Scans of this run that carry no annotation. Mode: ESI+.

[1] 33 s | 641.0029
> 236.9895 / 0.289
> 414.0314 / 0.372
> 431.9274 / 0.198
> 517.9121 / 0.182
> 540.0038 / 0.182
> 557.1522 / 0.198
> 581.9155 / 0.198
> 602.0247 / 0.611
> 609.0300 / 0.182
> 641.0056 / 1.000

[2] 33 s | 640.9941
> 193.9178 / 0.838
> 324.9657 / 0.757
> 327.0499 / 1.000
> 387.9708 / 0.784
> 394.2991 / 0.838
> 403.9636 / 0.865
> 416.9911 / 0.757
> 602.0099 / 0.946
> 602.0396 / 0.946
> 622.0289 / 0.919

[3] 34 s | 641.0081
> 233.9693 / 0.277
> 311.9636 / 0.266
> 314.9422 / 0.287
> 395.0083 / 0.298
> 461.9692 / 0.277
> 475.9930 / 0.319
> 494.9175 / 0.277
> 520.0405 / 0.287
> 602.0140 / 1.000
> 621.9791 / 0.277

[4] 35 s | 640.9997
> 312.9901 / 0.339
> 344.8992 / 0.484
> 368.9500 / 0.387
> 418.9548 / 0.371
> 485.3788 / 0.436
> 517.9944 / 0.371
> 529.5988 / 0.419
> 545.0923 / 0.500
> 602.0251 / 0.387
> 640.9997 / 1.000

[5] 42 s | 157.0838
> 83.0835 / 0.102
> 97.0657 / 0.070
> 110.0602 / 0.062
> 132.9767 / 0.070
> 133.9608 / 0.062
> 137.0275 / 0.060
> 139.0073 / 0.070
> 142.0162 / 0.075
> 143.0172 / 0.070
> 157.0807 / 1.000

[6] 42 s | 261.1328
> 126.0660 / 0.115
> 128.0689 / 0.068
> 164.9220 / 0.050
> 169.0082 / 0.096
> 183.1072 / 0.062
> 224.9871 / 0.056
> 233.0710 / 0.056
> 254.9293 / 0.093
> 261.1311 / 1.000

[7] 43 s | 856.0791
> 235.0555 / 1.000
> 236.0017 / 0.109
> 236.0617 / 0.178
> 239.0835 / 0.118
> 434.9185 / 0.100
> 488.5159 / 0.115
> 560.9262 / 0.093
> 644.0159 / 0.346
> 645.0141 / 0.134
> 785.8661 / 0.097

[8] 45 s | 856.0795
> 95.0518 / 0.112
> 235.0585 / 1.000
> 236.0608 / 0.294
> 237.0754 / 0.199
> 454.9762 / 0.088
> 537.5953 / 0.112
> 547.3831 / 0.081
> 606.9322 / 0.084
> 644.0081 / 0.365
> 808.0159 / 0.101

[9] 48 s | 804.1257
> 181.0817 / 0.127
> 183.0981 / 1.000
> 184.1030 / 0.259
> 327.6566 / 0.046
> 360.4426 / 0.046
> 427.3856 / 0.054
> 513.9913 / 0.046
> 644.0042 / 0.072
> 690.6201 / 0.044
> 695.9706 / 0.058

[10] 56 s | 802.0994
> 179.0000 / 0.050
> 181.0876 / 0.469
> 183.1011 / 1.000
> 422.9800 / 0.050
> 509.9420 / 0.041
> 622.0189 / 0.090
> 628.0234 / 0.056
> 644.0107 / 0.171

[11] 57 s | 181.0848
> 125.0597 / 0.044
> 129.9568 / 0.061
> 141.9621 / 0.097
> 159.9451 / 0.086
> 159.9729 / 0.069
> 164.0397 / 0.091
> 181.0846 / 1.000

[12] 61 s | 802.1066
> 181.0837 / 1.000
> 183.1007 / 0.219
> 377.0876 / 0.074
> 445.4285 / 0.074
> 455.3878 / 0.094
> 583.3833 / 0.067
> 622.9267 / 0.076
> 644.0122 / 0.187
> 667.0897 / 0.067
> 682.3584 / 0.069

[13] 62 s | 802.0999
> 181.0856 / 1.000
> 183.0555 / 0.084
> 183.1008 / 0.265
> 304.0117 / 0.065
> 402.4438 / 0.065
> 468.0054 / 0.075
> 643.6937 / 0.101
> 644.0114 / 0.159
> 753.9110 / 0.072
> 756.0574 / 0.072

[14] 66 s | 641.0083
> 310.9547 / 0.231
> 327.9930 / 0.240
> 397.0319 / 0.260
> 397.9557 / 0.269
> 465.3969 / 0.212
> 525.8574 / 0.221
> 562.0482 / 0.240
> 602.0336 / 0.442
> 623.0750 / 0.289
> 641.0045 / 1.000

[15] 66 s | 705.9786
> 366.9398 / 0.074
> 574.3499 / 0.061
> 578.9547 / 0.063
> 585.1572 / 0.063
> 602.4190 / 0.061
> 622.0351 / 0.151
> 643.9541 / 0.071
> 644.0103 / 1.000
> 644.9886 / 0.172
> 705.9818 / 0.217

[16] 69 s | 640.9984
> 206.9588 / 0.284
> 235.7872 / 0.304
> 258.0040 / 0.274
> 302.9651 / 0.333
> 308.9821 / 0.274
> 395.1637 / 0.373
> 552.3950 / 0.343
> 602.0206 / 0.549
> 616.1108 / 0.284
> 640.9952 / 1.000

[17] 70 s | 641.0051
> 202.0955 / 0.241
> 228.9113 / 0.250
> 348.8969 / 0.232
> 356.7955 / 0.259
> 358.0065 / 0.259
> 405.0436 / 0.348
> 582.0616 / 0.232
> 602.0264 / 1.000
> 603.0322 / 0.223
> 641.0052 / 0.750

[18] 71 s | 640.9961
> 168.0017 / 0.166
> 318.9599 / 0.166
> 442.4367 / 0.236
> 456.9512 / 0.185
> 480.9781 / 0.159
> 602.0262 / 1.000
> 616.8127 / 0.166
> 637.9717 / 0.223
> 638.2028 / 0.185
> 640.9945 / 0.663

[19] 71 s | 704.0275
> 213.9958 / 0.075
> 246.9169 / 0.075
> 308.1342 / 0.084
> 417.0444 / 0.084
> 502.5193 / 0.078
> 517.9985 / 0.078
> 602.0151 / 0.087
> 644.0126 / 1.000
> 645.0132 / 0.113
> 646.0095 / 0.078

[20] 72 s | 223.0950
> 165.9671 / 0.054
> 178.0841 / 0.127
> 182.0890 / 0.061
> 192.9996 / 0.054
> 199.1577 / 0.070
> 200.9697 / 0.061
> 201.0204 / 0.089
> 208.9672 / 0.057
> 216.9667 / 0.096
> 223.0959 / 1.000

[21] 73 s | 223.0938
> 97.0994 / 0.066
> 128.9910 / 0.091
> 135.1192 / 0.088
> 158.9149 / 0.095
> 173.0455 / 0.088
> 193.1379 / 0.076
> 199.0046 / 0.082
> 200.9847 / 0.069
> 201.0769 / 0.104
> 223.0961 / 1.000

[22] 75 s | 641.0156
> 247.9306 / 0.355
> 287.9700 / 0.484
> 305.1136 / 0.468
> 322.8967 / 0.355
> 378.9546 / 0.484
> 454.8337 / 0.613
> 465.0634 / 0.435
> 469.0298 / 0.435
> 602.0171 / 1.000
> 622.0372 / 0.371

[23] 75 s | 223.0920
> 97.9913 / 0.056
> 109.0982 / 0.084
> 132.0890 / 0.088
> 136.9158 / 0.053
> 139.0054 / 0.056
> 156.9834 / 0.059
> 207.1716 / 0.056
> 223.0956 / 1.000

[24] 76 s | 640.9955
> 244.9406 / 0.110
> 248.9437 / 0.115
> 272.9330 / 0.110
> 358.9627 / 0.139
> 517.9981 / 0.263
> 539.4948 / 0.120
> 602.0203 / 0.593
> 608.7748 / 0.158
> 617.0460 / 0.115
> 641.0022 / 1.000

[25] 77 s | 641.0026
> 167.9405 / 0.112
> 194.9204 / 0.116
> 267.9315 / 0.116
> 415.8885 / 0.104
> 492.8945 / 0.127
> 494.5382 / 0.146
> 601.4418 / 0.108
> 602.0233 / 0.302
> 620.4467 / 0.116
> 641.0027 / 1.000

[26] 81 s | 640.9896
> 137.0606 / 0.094
> 249.0118 / 0.097
> 339.0023 / 0.097
> 415.9835 / 0.124
> 449.0023 / 0.151
> 485.7954 / 0.120
> 602.0215 / 0.602
> 603.0236 / 0.117
> 637.9657 / 0.097
> 640.9982 / 1.000

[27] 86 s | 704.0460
> 224.9789 / 0.062
> 245.9382 / 0.087
> 453.3495 / 0.062
> 475.0360 / 0.064
> 475.9932 / 0.064
> 539.0193 / 0.071
> 602.0292 / 0.124
> 622.0333 / 0.103
> 644.0142 / 1.000
> 645.0121 / 0.200

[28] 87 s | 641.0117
> 391.9040 / 0.371
> 428.8917 / 0.320
> 483.4397 / 0.330
> 526.8947 / 0.278
> 599.9547 / 0.299
> 602.0219 / 1.000
> 603.0223 / 0.350
> 604.0411 / 0.288
> 617.9686 / 0.361
> 637.9855 / 0.320

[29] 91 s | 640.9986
> 145.0186 / 0.216
> 164.0100 / 0.175
> 276.7372 / 0.175
> 319.3539 / 0.175
> 422.0040 / 0.181
> 470.0122 / 0.193
> 569.1444 / 0.187
> 602.0267 / 0.392
> 622.0234 / 0.515
> 641.0041 / 1.000

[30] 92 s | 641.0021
> 211.0288 / 0.127
> 212.9191 / 0.127
> 270.9587 / 0.122
> 299.8817 / 0.153
> 351.9558 / 0.122
> 496.4552 / 0.144
> 539.9996 / 0.127
> 602.0195 / 0.572
> 609.9695 / 0.122
> 641.0070 / 1.000

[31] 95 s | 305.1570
> 122.0203 / 0.057
> 136.9801 / 0.040
> 138.0627 / 0.051
> 219.0093 / 0.038
> 220.0185 / 0.062
> 239.0130 / 0.042
> 256.9376 / 0.038
> 303.1333 / 0.030
> 305.1607 / 1.000

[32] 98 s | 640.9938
> 272.9969 / 0.160
> 349.0083 / 0.171
> 404.9453 / 0.149
> 410.8612 / 0.154
> 522.0173 / 0.189
> 525.5255 / 0.171
> 555.1784 / 0.189
> 572.5710 / 0.149
> 602.0257 / 0.417
> 641.0026 / 1.000

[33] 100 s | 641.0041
> 229.9283 / 0.146
> 280.0222 / 0.292
> 379.4043 / 0.169
> 393.9919 / 0.157
> 409.4942 / 0.152
> 455.9748 / 0.287
> 495.5818 / 0.163
> 602.0250 / 0.511
> 623.0234 / 0.247
> 641.0001 / 1.000

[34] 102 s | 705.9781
> 179.0517 / 0.096
> 307.0881 / 0.099
> 457.8810 / 0.096
> 518.0019 / 0.096
> 571.9762 / 0.113
> 584.6389 / 0.106
> 602.0280 / 0.130
> 644.0148 / 1.000
> 645.0171 / 0.291
> 705.9796 / 0.380

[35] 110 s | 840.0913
> 219.0634 / 0.181
> 219.0998 / 0.100
> 281.1412 / 0.132
> 315.0369 / 0.106
> 487.9221 / 0.097
> 504.4550 / 0.094
> 549.1143 / 0.100
> 644.0077 / 1.000
> 645.0177 / 0.161
> 684.8448 / 0.126

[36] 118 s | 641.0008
> 207.0132 / 0.182
> 290.9073 / 0.176
> 299.0405 / 0.212
> 413.1159 / 0.200
> 517.9977 / 0.273
> 565.0568 / 0.188
> 602.0175 / 0.812
> 603.0170 / 0.242
> 624.1010 / 0.194
> 641.0011 / 1.000

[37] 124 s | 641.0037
> 247.0191 / 0.363
> 309.1699 / 0.461
> 363.3941 / 0.363
> 431.9404 / 0.396
> 513.0198 / 0.374
> 539.9981 / 0.461
> 563.1701 / 0.385
> 602.0137 / 0.385
> 603.0151 / 0.791
> 640.9979 / 1.000

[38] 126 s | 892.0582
> 156.0124 / 0.127
> 245.0393 / 0.045
> 271.0318 / 0.490
> 272.0389 / 0.110
> 477.9883 / 0.061
> 540.0071 / 0.057
> 558.0178 / 0.080
> 622.0270 / 1.000
> 623.0309 / 0.210
> 697.0938 / 0.045

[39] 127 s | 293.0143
> 116.9354 / 0.070
> 124.0468 / 0.098
> 139.0400 / 0.133
> 207.0650 / 0.067
> 233.0285 / 0.067
> 239.0231 / 0.067
> 272.0117 / 0.070
> 282.0356 / 0.063
> 291.1262 / 0.063
> 293.0153 / 1.000

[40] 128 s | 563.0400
> 271.0347 / 0.139
> 276.9263 / 0.056
> 293.0126 / 1.000
> 294.0105 / 0.094
> 295.0093 / 0.117
> 295.1065 / 0.066
> 311.0251 / 0.071
> 334.0627 / 0.064
> 366.0782 / 0.086
> 479.0384 / 0.075

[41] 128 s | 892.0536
> 156.0133 / 0.108
> 271.0338 / 0.465
> 272.0335 / 0.053
> 541.0135 / 0.041
> 622.0282 / 1.000
> 622.1078 / 0.041
> 623.0289 / 0.189

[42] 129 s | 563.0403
> 271.0298 / 0.144
> 293.0159 / 1.000
> 294.0164 / 0.167
> 295.0125 / 0.146
> 311.0255 / 0.079
> 337.0219 / 0.063
> 339.1257 / 0.088
> 347.1018 / 0.053
> 363.0112 / 0.086
> 424.8200 / 0.053

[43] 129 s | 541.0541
> 156.0126 / 0.356
> 157.0120 / 0.076
> 271.0304 / 1.000
> 272.0316 / 0.151

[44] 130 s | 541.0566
> 108.0451 / 0.101
> 156.0103 / 0.521
> 157.9984 / 0.041
> 269.1375 / 0.045
> 271.0320 / 1.000
> 272.0389 / 0.094
> 273.0254 / 0.099
> 273.0515 / 0.042
> 406.6724 / 0.046

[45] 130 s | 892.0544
> 156.0114 / 0.286
> 271.0319 / 0.743
> 290.9237 / 0.051
> 455.9865 / 0.042
> 540.0018 / 0.113
> 622.0294 / 1.000
> 623.0360 / 0.207
> 738.5126 / 0.041

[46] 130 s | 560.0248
> 156.0145 / 0.090
> 271.0333 / 0.152
> 283.1232 / 0.078
> 289.9505 / 0.076
> 293.0141 / 1.000
> 294.0261 / 0.117
> 309.1726 / 0.087
> 345.0025 / 0.090
> 363.0126 / 0.138
> 451.0812 / 0.097

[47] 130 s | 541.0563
> 156.0121 / 0.510
> 157.0146 / 0.058
> 269.1369 / 0.063
> 271.0320 / 1.000
> 272.0325 / 0.109
> 281.1385 / 0.046

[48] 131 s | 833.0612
> 271.0415 / 0.068
> 293.0152 / 1.000
> 294.0161 / 0.181
> 295.0074 / 0.197
> 311.0281 / 0.071
> 363.0126 / 0.065
> 519.0499 / 0.065
> 563.0433 / 0.116
> 597.0108 / 0.138
> 597.0452 / 0.070

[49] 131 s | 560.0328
> 271.0302 / 0.161
> 290.0145 / 0.055
> 292.1002 / 0.059
> 292.9833 / 0.075
> 293.0149 / 1.000
> 294.0182 / 0.265
> 311.0272 / 0.075
> 363.0149 / 0.081
> 388.8868 / 0.066
> 521.9785 / 0.059

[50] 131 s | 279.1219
> 113.0600 / 0.052
> 131.0453 / 0.064
> 156.0185 / 0.054
> 167.9969 / 0.054
> 170.1146 / 0.067
> 233.0652 / 0.073
> 233.1393 / 0.056
> 239.9901 / 0.047
> 263.1477 / 0.049
> 279.1218 / 1.000

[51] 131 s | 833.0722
> 211.0936 / 0.077
> 271.0320 / 0.148
> 293.0141 / 1.000
> 294.0167 / 0.183
> 295.0115 / 0.090
> 311.0219 / 0.079
> 313.0363 / 0.073
> 426.0317 / 0.080
> 525.3881 / 0.075
> 563.0375 / 0.210

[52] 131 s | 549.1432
> 271.0345 / 0.238
> 279.1176 / 1.000
> 281.1411 / 0.189
> 283.1515 / 0.139
> 292.9747 / 0.086
> 294.0204 / 0.099
> 327.0886 / 0.113
> 352.1165 / 0.086
> 423.2673 / 0.086
> 465.5157 / 0.099

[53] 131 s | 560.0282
> 156.0090 / 0.063
> 267.9372 / 0.051
> 271.0257 / 0.159
> 272.1194 / 0.058
> 293.0149 / 1.000
> 294.0128 / 0.111
> 311.0264 / 0.111
> 345.0037 / 0.063
> 426.0940 / 0.084
> 463.9438 / 0.051

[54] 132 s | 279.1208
> 149.0223 / 0.065
> 169.1240 / 0.044
> 181.0481 / 0.074
> 189.0893 / 0.046
> 234.9580 / 0.044
> 235.0852 / 0.042
> 238.1054 / 0.065
> 263.1132 / 0.102
> 264.0989 / 0.042
> 279.1218 / 1.000

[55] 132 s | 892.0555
> 156.0122 / 0.172
> 271.0334 / 0.421
> 272.0325 / 0.051
> 540.0160 / 0.078
> 622.0287 / 1.000
> 623.0338 / 0.216

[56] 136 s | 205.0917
> 139.0521 / 0.113
> 145.0141 / 0.122
> 145.0346 / 0.075
> 147.1144 / 0.070
> 161.0673 / 0.183
> 163.0514 / 0.087
> 164.0182 / 0.087
> 177.0388 / 0.075
> 183.0837 / 0.084
> 205.0907 / 1.000

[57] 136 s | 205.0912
> 111.0369 / 0.122
> 128.9846 / 0.047
> 140.0541 / 0.099
> 145.0163 / 0.096
> 161.0666 / 0.134
> 183.0764 / 0.087
> 190.0277 / 0.064
> 195.0201 / 0.099
> 196.1377 / 0.049
> 205.0915 / 1.000

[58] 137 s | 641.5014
> 183.9486 / 0.311
> 209.9901 / 0.369
> 262.1200 / 0.262
> 349.9726 / 0.243
> 376.0168 / 0.243
> 386.1659 / 0.243
> 436.9803 / 0.262
> 582.0109 / 0.311
> 602.0147 / 1.000
> 603.0352 / 0.311

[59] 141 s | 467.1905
> 115.0404 / 0.072
> 131.0011 / 0.074
> 153.1263 / 0.385
> 183.0681 / 0.138
> 250.0790 / 0.090
> 259.0778 / 0.072
> 260.0050 / 0.093
> 364.0155 / 0.077
> 439.4972 / 0.093
> 467.1910 / 1.000

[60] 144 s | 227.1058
> 145.0195 / 0.075
> 183.0762 / 0.109
> 184.9670 / 0.087
> 186.9574 / 0.090
> 189.0410 / 0.128
> 207.0604 / 0.084
> 208.1370 / 0.075
> 223.0099 / 0.084
> 225.0808 / 0.081
> 227.1057 / 1.000

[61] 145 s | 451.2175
> 197.0818 / 0.077
> 233.0483 / 0.102
> 246.0560 / 0.075
> 269.0289 / 0.087
> 303.0771 / 0.065
> 349.3156 / 0.065
> 393.2149 / 0.094
> 394.4040 / 0.077
> 449.2068 / 0.094
> 451.2172 / 1.000

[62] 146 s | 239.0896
> 123.0652 / 0.069
> 151.1003 / 0.050
> 153.0937 / 0.057
> 157.0546 / 0.084
> 159.0887 / 0.062
> 187.0325 / 0.086
> 195.1409 / 0.060
> 220.1342 / 0.069
> 229.0478 / 0.048
> 239.0869 / 1.000

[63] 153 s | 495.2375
> 209.9974 / 0.081
> 228.0546 / 0.069
> 235.0112 / 0.072
> 278.1130 / 0.093
> 287.0662 / 0.093
> 339.2127 / 0.081
> 369.1232 / 0.090
> 437.2310 / 0.081
> 493.2491 / 0.087
> 495.2425 / 1.000

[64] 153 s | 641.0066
> 171.0787 / 0.492
> 245.9399 / 0.558
> 279.0012 / 0.541
> 305.0647 / 0.558
> 396.9948 / 0.492
> 405.6669 / 0.492
> 436.1555 / 0.524
> 532.5717 / 0.508
> 602.0348 / 0.983
> 641.0076 / 1.000

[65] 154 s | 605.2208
> 163.0372 / 0.058
> 256.9106 / 0.075
> 278.1100 / 0.056
> 278.1441 / 0.079
> 337.0264 / 0.056
> 442.1423 / 0.061
> 472.0736 / 0.109
> 511.0962 / 0.069
> 525.5547 / 0.067
> 605.2174 / 1.000

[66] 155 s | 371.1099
> 157.0074 / 0.211
> 189.0706 / 0.172
> 313.9426 / 0.191
> 329.0011 / 0.211
> 338.0004 / 0.344
> 343.0873 / 0.191
> 348.9843 / 0.201
> 349.0135 / 0.373
> 369.2976 / 0.177
> 371.1103 / 1.000

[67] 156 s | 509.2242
> 123.0416 / 0.116
> 175.0809 / 0.086
> 245.0793 / 0.086
> 251.1355 / 0.113
> 277.0275 / 0.089
> 302.1439 / 0.095
> 451.2121 / 0.158
> 458.0497 / 0.089
> 495.2547 / 0.083
> 509.2201 / 1.000

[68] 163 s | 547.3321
> 89.0590 / 0.597
> 133.0866 / 0.642
> 134.0877 / 0.108
> 177.1131 / 0.633
> 221.1431 / 0.324
> 307.1553 / 0.139
> 382.1361 / 0.114
> 459.2880 / 0.114
> 503.3070 / 0.176
> 547.3375 / 1.000

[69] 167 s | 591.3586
> 89.0560 / 0.201
> 131.0671 / 0.107
> 133.0861 / 0.576
> 177.1086 / 0.124
> 221.1366 / 0.084
> 239.1462 / 0.096
> 265.1666 / 0.132
> 283.1783 / 0.124
> 569.0449 / 0.091
> 591.3617 / 1.000

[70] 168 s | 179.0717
> 119.0467 / 0.218
> 133.0567 / 0.088
> 133.0743 / 0.094
> 135.0443 / 0.065
> 136.0477 / 0.091
> 147.0423 / 0.192
> 148.0482 / 0.147
> 161.0600 / 0.371
> 163.0407 / 0.078
> 179.0705 / 1.000

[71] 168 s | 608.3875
> 89.0573 / 0.247
> 133.0834 / 0.261
> 153.0544 / 0.103
> 272.0575 / 0.110
> 274.8966 / 0.103
> 296.1075 / 0.113
> 473.0933 / 0.107
> 548.3412 / 0.161
> 591.3499 / 0.426
> 608.3891 / 1.000

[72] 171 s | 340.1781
> 92.0341 / 0.081
> 112.9832 / 0.056
> 171.0192 / 0.046
> 238.0960 / 0.049
> 243.1533 / 0.046
> 254.0814 / 0.053
> 306.1291 / 0.046
> 319.1055 / 0.058
> 338.1779 / 0.063
> 340.1785 / 1.000

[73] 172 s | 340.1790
> 181.0508 / 0.062
> 192.0292 / 0.034
> 275.0009 / 0.040
> 279.1555 / 0.034
> 296.9260 / 0.031
> 306.9726 / 0.042
> 317.1569 / 0.037
> 338.1685 / 0.039
> 338.6529 / 0.079
> 340.1800 / 1.000

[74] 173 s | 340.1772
> 161.1360 / 0.053
> 175.0939 / 0.062
> 181.0519 / 0.049
> 226.1216 / 0.064
> 246.9271 / 0.053
> 250.0995 / 0.049
> 267.1522 / 0.055
> 307.1059 / 0.053
> 329.0656 / 0.053
> 340.1772 / 1.000

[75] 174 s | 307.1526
> 109.0263 / 0.145
> 112.0512 / 0.073
> 201.1008 / 0.095
> 209.1237 / 0.090
> 249.1178 / 0.085
> 263.0819 / 0.118
> 282.9008 / 0.073
> 292.1525 / 0.073
> 305.1336 / 0.236
> 307.1539 / 1.000

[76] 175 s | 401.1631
> 159.0847 / 0.341
> 167.0776 / 0.481
> 211.0621 / 0.385
> 211.0930 / 1.000
> 217.0830 / 0.393
> 218.0895 / 0.363
> 247.0942 / 0.504
> 327.1135 / 0.311
> 383.1628 / 0.385
> 399.3092 / 0.356

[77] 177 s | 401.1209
> 167.0711 / 0.311
> 211.0965 / 0.206
> 212.0960 / 0.132
> 218.0917 / 0.169
> 263.0786 / 0.178
> 356.9957 / 0.194
> 371.0941 / 0.138
> 383.1533 / 0.185
> 399.1648 / 0.132
> 401.1194 / 1.000

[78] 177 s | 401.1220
> 167.0753 / 0.078
> 209.1190 / 0.089
> 248.0999 / 0.067
> 325.0760 / 0.070
> 346.9929 / 0.099
> 367.0049 / 0.154
> 371.1536 / 0.067
> 383.1476 / 0.070
> 399.1612 / 0.069
> 401.1219 / 1.000

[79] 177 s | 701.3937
> 86.0959 / 0.050
> 178.1184 / 0.059
> 323.1501 / 0.073
> 359.1747 / 0.050
> 431.1202 / 0.047
> 457.0253 / 0.049
> 622.0194 / 0.052
> 644.0090 / 0.498
> 645.0177 / 0.099
> 701.3930 / 1.000

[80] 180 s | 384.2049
> 173.0553 / 0.113
> 174.9753 / 0.084
> 188.1060 / 0.096
> 257.0460 / 0.081
> 301.0538 / 0.081
> 337.1615 / 0.099
> 340.1059 / 0.099
> 381.7175 / 0.130
> 382.1898 / 0.096
> 384.2046 / 1.000

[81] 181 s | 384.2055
> 127.1207 / 0.065
> 144.0774 / 0.088
> 266.0803 / 0.046
> 289.1124 / 0.062
> 360.0294 / 0.049
> 373.0145 / 0.062
> 373.2105 / 0.048
> 381.6956 / 0.065
> 382.1990 / 0.053
> 384.2025 / 1.000

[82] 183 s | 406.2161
> 144.0738 / 0.096
> 167.0637 / 0.103
> 262.8893 / 0.113
> 267.0686 / 0.096
> 295.0550 / 0.151
> 307.0910 / 0.096
> 376.0340 / 0.110
> 381.1102 / 0.116
> 397.8333 / 0.116
> 406.2176 / 1.000

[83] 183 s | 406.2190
> 168.0763 / 0.165
> 177.1128 / 0.081
> 187.0229 / 0.074
> 208.0689 / 0.071
> 210.1157 / 0.079
> 218.0479 / 0.076
> 240.0588 / 0.071
> 274.1323 / 0.076
> 371.1682 / 0.097
> 406.2147 / 1.000

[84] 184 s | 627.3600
> 181.0495 / 0.093
> 224.9780 / 0.072
> 252.9401 / 0.087
> 274.9336 / 0.083
> 328.0981 / 0.072
> 540.0211 / 0.095
> 560.0120 / 0.072
> 624.0358 / 1.000
> 625.0354 / 0.129
> 627.3557 / 0.419

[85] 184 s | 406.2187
> 121.0124 / 0.097
> 124.0201 / 0.094
> 152.0728 / 0.097
> 170.9887 / 0.100
> 203.0562 / 0.084
> 248.0303 / 0.103
> 254.9335 / 0.081
> 294.1526 / 0.168
> 369.0584 / 0.106
> 406.2220 / 1.000

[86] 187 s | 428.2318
> 123.0422 / 0.649
> 133.0864 / 0.784
> 166.0853 / 0.784
> 175.1114 / 0.892
> 201.0104 / 0.865
> 263.0165 / 0.649
> 283.0395 / 0.730
> 288.1250 / 0.703
> 366.1599 / 1.000
> 409.2120 / 0.892

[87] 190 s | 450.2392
> 89.0605 / 0.486
> 166.0955 / 0.500
> 210.1157 / 0.914
> 245.0796 / 0.557
> 254.1351 / 0.471
> 265.0863 / 0.457
> 286.0346 / 0.486
> 298.1782 / 0.586
> 439.2333 / 1.000
> 447.7763 / 0.557

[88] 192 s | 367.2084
> 149.0587 / 0.389
> 181.0620 / 0.472
> 229.0201 / 0.417
> 233.1239 / 0.431
> 251.1196 / 0.722
> 293.1468 / 0.583
> 309.1743 / 0.486
> 345.1732 / 0.556
> 359.1500 / 0.458
> 365.1997 / 1.000

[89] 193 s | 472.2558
> 89.0562 / 0.086
> 96.0428 / 0.086
> 168.0590 / 0.083
> 276.1647 / 0.096
> 303.1607 / 0.086
> 338.0883 / 0.083
> 369.4193 / 0.086
> 373.1217 / 0.083
> 443.0011 / 0.106
> 472.2572 / 1.000

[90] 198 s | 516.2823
> 144.0776 / 0.069
> 189.1061 / 0.067
> 192.9904 / 0.080
> 195.1423 / 0.071
> 211.1815 / 0.067
> 249.1800 / 0.080
> 256.1196 / 0.067
> 404.6967 / 0.067
> 462.5494 / 0.092
> 516.2873 / 1.000

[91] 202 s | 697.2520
> 385.0937 / 0.086
> 412.0287 / 0.069
> 423.1522 / 0.084
> 478.0261 / 0.086
> 501.1867 / 0.096
> 539.0414 / 0.074
> 556.0749 / 0.099
> 626.0215 / 0.076
> 695.2454 / 0.084
> 697.2499 / 1.000

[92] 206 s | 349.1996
> 139.0479 / 0.090
> 149.0877 / 0.109
> 161.0583 / 0.106
> 225.0392 / 0.122
> 231.1166 / 0.106
> 236.0102 / 0.109
> 263.1305 / 0.093
> 269.0851 / 0.113
> 306.0919 / 0.093
> 349.1979 / 1.000

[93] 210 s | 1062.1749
> 104.1061 / 0.044
> 338.2523 / 0.047
> 358.0118 / 0.048
> 441.1516 / 0.168
> 442.1508 / 0.059
> 644.0099 / 1.000
> 645.0133 / 0.200
> 646.0223 / 0.048
> 709.3861 / 0.045

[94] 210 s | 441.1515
> 153.0916 / 0.120
> 193.0878 / 0.070
> 197.0476 / 0.075
> 322.0493 / 0.066
> 356.9697 / 0.073
> 397.0654 / 0.066
> 412.0453 / 0.092
> 418.0375 / 0.073
> 439.2304 / 0.101
> 441.1484 / 1.000

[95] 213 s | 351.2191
> 137.0622 / 0.090
> 247.9204 / 0.076
> 289.1229 / 0.116
> 293.1695 / 0.078
> 329.2029 / 0.076
> 330.6605 / 0.092
> 333.2144 / 0.083
> 335.2046 / 0.078
> 349.2000 / 0.104
> 351.2152 / 1.000

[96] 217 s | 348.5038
> 105.0317 / 0.914
> 124.0793 / 0.800
> 135.0882 / 1.000
> 193.0268 / 0.943
> 210.0558 / 0.857
> 245.1491 / 0.771
> 251.0655 / 0.771
> 255.0979 / 0.743
> 283.1460 / 0.829
> 342.9842 / 0.800

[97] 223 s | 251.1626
> 127.1119 / 0.082
> 156.9861 / 0.095
> 159.0235 / 0.082
> 166.9545 / 0.075
> 189.0958 / 0.105
> 201.0390 / 0.078
> 208.0649 / 0.105
> 212.8371 / 0.078
> 240.0992 / 0.095
> 251.1658 / 1.000

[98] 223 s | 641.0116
> 191.0692 / 0.562
> 226.9542 / 0.516
> 488.0022 / 0.484
> 525.1628 / 0.453
> 534.7488 / 0.484
> 549.7355 / 0.438
> 602.0191 / 0.719
> 602.0485 / 1.000
> 639.2321 / 0.547
> 639.3911 / 0.688

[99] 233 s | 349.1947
> 178.0616 / 0.069
> 206.0500 / 0.069
> 209.1020 / 0.072
> 215.0712 / 0.109
> 223.9339 / 0.078
> 247.9233 / 0.062
> 268.0982 / 0.087
> 293.0149 / 0.084
> 316.1003 / 0.069
> 349.1983 / 1.000

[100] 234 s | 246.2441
> 86.0599 / 0.052
> 172.1194 / 0.040
> 198.0326 / 0.045
> 204.0925 / 0.070
> 207.0549 / 0.045
> 228.2318 / 0.061
> 234.0841 / 0.054
> 235.1102 / 0.076
> 242.9919 / 0.061
> 246.2401 / 1.000

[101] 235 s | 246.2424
> 106.0768 / 0.050
> 139.0456 / 0.041
> 169.0600 / 0.047
> 199.0341 / 0.044
> 219.0840 / 0.047
> 226.1015 / 0.039
> 228.2290 / 0.063
> 234.0991 / 0.046
> 236.1001 / 0.055
> 246.2443 / 1.000

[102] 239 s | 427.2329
> 132.0911 / 0.084
> 163.0952 / 0.165
> 166.0537 / 0.101
> 226.0788 / 0.084
> 227.1105 / 0.098
> 239.1178 / 0.091
> 326.1120 / 0.101
> 361.0420 / 0.094
> 406.9856 / 0.091
> 427.2276 / 1.000

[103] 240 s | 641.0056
> 89.0605 / 0.213
> 242.8840 / 0.191
> 441.9737 / 0.323
> 476.1573 / 0.279
> 525.5060 / 0.221
> 543.1603 / 0.250
> 580.0526 / 0.228
> 602.0248 / 0.706
> 622.0356 / 0.191
> 640.9979 / 1.000

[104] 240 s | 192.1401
> 85.0634 / 0.058
> 114.9573 / 0.088
> 119.0514 / 0.387
> 135.1116 / 0.168
> 168.0368 / 0.091
> 173.0596 / 0.072
> 178.0491 / 0.083
> 183.0686 / 0.086
> 188.0316 / 0.069
> 192.1393 / 1.000

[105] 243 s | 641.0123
> 181.0557 / 0.489
> 197.0863 / 0.340
> 209.0945 / 0.319
> 229.9167 / 0.351
> 267.0790 / 0.458
> 308.0349 / 0.287
> 386.0167 / 0.330
> 527.0956 / 0.330
> 536.1820 / 0.383
> 602.0492 / 1.000

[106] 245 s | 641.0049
> 89.0592 / 0.191
> 99.0423 / 0.228
> 225.1118 / 0.247
> 393.9697 / 0.265
> 403.9954 / 0.222
> 414.9928 / 0.185
> 602.0197 / 0.457
> 621.1288 / 0.191
> 623.2042 / 0.265
> 641.0015 / 1.000

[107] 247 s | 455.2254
> 107.0827 / 0.069
> 233.0806 / 0.103
> 273.0157 / 0.071
> 273.9865 / 0.071
> 284.1088 / 0.079
> 301.1740 / 0.071
> 312.9884 / 0.069
> 453.2096 / 0.108
> 453.2949 / 0.096
> 455.2283 / 1.000

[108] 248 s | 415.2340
> 125.0968 / 0.267
> 189.1146 / 0.133
> 227.1389 / 0.206
> 237.1378 / 0.111
> 247.0576 / 0.102
> 289.0725 / 0.095
> 291.1374 / 0.108
> 315.0233 / 0.127
> 397.2283 / 0.111
> 415.2347 / 1.000

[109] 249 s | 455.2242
> 215.0623 / 0.082
> 231.0333 / 0.109
> 247.1009 / 0.084
> 267.1218 / 0.129
> 271.9516 / 0.072
> 285.1061 / 0.072
> 319.0022 / 0.087
> 433.4656 / 0.079
> 453.2174 / 0.077
> 455.2288 / 1.000

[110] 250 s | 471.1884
> 125.0594 / 0.101
> 202.1190 / 0.095
> 245.0706 / 0.254
> 263.0776 / 0.234
> 301.0977 / 0.346
> 319.1199 / 0.095
> 417.9109 / 0.107
> 418.2287 / 0.095
> 457.8962 / 0.112
> 471.1933 / 1.000

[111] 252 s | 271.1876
> 83.0853 / 0.072
> 114.0940 / 0.059
> 118.9925 / 0.064
> 140.9619 / 0.101
> 158.0110 / 0.088
> 181.1699 / 0.059
> 219.0853 / 0.064
> 233.0908 / 0.099
> 265.0611 / 0.067
> 271.1866 / 1.000

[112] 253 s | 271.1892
> 124.0449 / 0.045
> 133.0158 / 0.043
> 147.0808 / 0.043
> 147.1168 / 0.048
> 149.0098 / 0.050
> 191.9338 / 0.046
> 200.0728 / 0.043
> 240.9991 / 0.045
> 246.9380 / 0.062
> 271.1887 / 1.000

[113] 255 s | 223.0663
> 102.9715 / 0.148
> 139.0446 / 0.142
> 158.0600 / 0.170
> 180.9675 / 0.153
> 181.9869 / 0.142
> 197.0206 / 0.210
> 200.9697 / 0.165
> 201.0910 / 0.188
> 207.0321 / 0.273
> 223.0668 / 1.000

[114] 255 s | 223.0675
> 84.9601 / 0.689
> 124.0524 / 1.000
> 126.0286 / 0.689
> 139.0529 / 0.889
> 141.9567 / 0.555
> 163.0279 / 0.911
> 190.9988 / 0.511
> 195.1328 / 0.755
> 207.0189 / 0.934
> 209.0098 / 0.866

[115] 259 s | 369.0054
> 95.0481 / 0.397
> 97.0997 / 0.370
> 155.0133 / 0.397
> 177.0997 / 0.479
> 191.9793 / 0.384
> 210.9233 / 0.425
> 248.0908 / 0.466
> 348.0105 / 0.370
> 348.9990 / 1.000
> 367.1718 / 0.370

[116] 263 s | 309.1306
> 102.9702 / 0.510
> 155.1073 / 0.529
> 178.9992 / 0.628
> 206.0490 / 0.490
> 240.0557 / 0.687
> 258.8694 / 0.588
> 286.9962 / 0.569
> 293.2142 / 0.687
> 299.1381 / 0.529
> 307.1576 / 1.000

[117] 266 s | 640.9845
> 110.0700 / 0.517
> 203.0684 / 0.517
> 221.0958 / 0.517
> 273.1332 / 0.500
> 400.9704 / 0.550
> 413.1500 / 0.517
> 491.1114 / 0.517
> 501.5486 / 0.533
> 602.0200 / 1.000
> 638.4249 / 0.916

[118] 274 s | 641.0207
> 273.0883 / 0.550
> 339.6982 / 0.583
> 366.8224 / 0.517
> 390.1295 / 0.550
> 501.5560 / 0.633
> 556.2222 / 0.533
> 582.0170 / 0.617
> 602.0202 / 1.000
> 603.0259 / 0.833
> 639.2996 / 0.850
